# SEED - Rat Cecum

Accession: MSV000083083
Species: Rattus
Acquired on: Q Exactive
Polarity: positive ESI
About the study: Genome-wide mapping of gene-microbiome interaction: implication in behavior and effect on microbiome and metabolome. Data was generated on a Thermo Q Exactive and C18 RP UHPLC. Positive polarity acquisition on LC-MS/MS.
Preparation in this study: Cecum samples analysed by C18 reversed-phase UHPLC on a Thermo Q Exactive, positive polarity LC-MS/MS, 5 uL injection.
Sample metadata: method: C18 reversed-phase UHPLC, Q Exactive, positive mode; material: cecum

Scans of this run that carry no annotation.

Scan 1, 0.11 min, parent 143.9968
56.9651:1
71.9520:1
78.9974:2
83.9299:4
84.9598:100
97.0074:8
98.0640:1
102.0132:2
102.9482:6
102.9703:17
103.9560:1
104.0087:2
119.9512:2
120.0235:31
120.9810:6
121.9661:13
122.0191:38
125.9648:2

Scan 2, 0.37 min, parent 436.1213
64.9754:7
72.0810:11
84.0814:6
251.8010:6
336.6979:6
389.0924:8
418.7053:7
436.1223:100

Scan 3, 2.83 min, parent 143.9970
60.9581:7
60.9869:3
62.9294:8
78.9971:7
79.0181:2
84.9598:100
86.0965:2
88.0234:3
97.0075:23
102.0129:7
102.9702:18
103.0537:1
103.9557:7
120.0236:78
120.9811:5
121.0269:2
121.9660:49
122.0192:77

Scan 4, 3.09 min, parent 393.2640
81.0702:6
86.0964:10
89.9952:5
94.9566:5
133.1010:11
183.1174:7
189.1274:7
267.2097:7
295.2067:8
311.2350:7
339.2332:7
345.2451:8
375.2529:10
383.7079:6
393.2636:100

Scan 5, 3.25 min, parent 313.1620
128.1565:4
248.9023:5
310.0392:4
313.1623:100

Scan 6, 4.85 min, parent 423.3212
67.0547:5
72.0811:4
81.0698:11
91.0544:3
95.0855:6
105.0703:3
109.1012:7
114.0912:40
115.0866:19
117.0700:4
119.0856:4
119.1483:3
123.1171:3
131.0858:6
131.1177:29
135.1163:4
147.1169:4
157.0974:18
159.1166:3
173.0951:3
229.1955:12
257.1905:25
387.3021:7
405.2669:4
405.3103:29
406.3138:4
423.3192:100

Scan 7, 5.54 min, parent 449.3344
75.0266:16
98.1037:4
292.8642:5
378.7928:4
449.3339:100

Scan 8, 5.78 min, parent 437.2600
53.3604:5
67.8781:5
83.6496:6
98.4993:5
105.3235:5
107.0838:5
144.5002:6
185.4401:5
240.4039:7
437.2629:100

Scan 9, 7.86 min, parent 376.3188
50.9568:1
72.9372:2
123.9757:1
241.0508:1
283.1121:2
331.1353:6
333.1508:19
334.1537:1
335.1666:100
336.1694:18
351.1599:1
353.1796:2
376.3191:7

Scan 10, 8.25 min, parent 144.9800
62.9294:20
103.9555:13
120.9649:2
121.9661:100
144.9822:5

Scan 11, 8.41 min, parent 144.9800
62.9295:18
103.9555:13
120.9647:2
121.9661:100
144.9822:4

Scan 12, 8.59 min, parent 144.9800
62.9295:18
103.9555:12
121.9661:100
144.9821:4
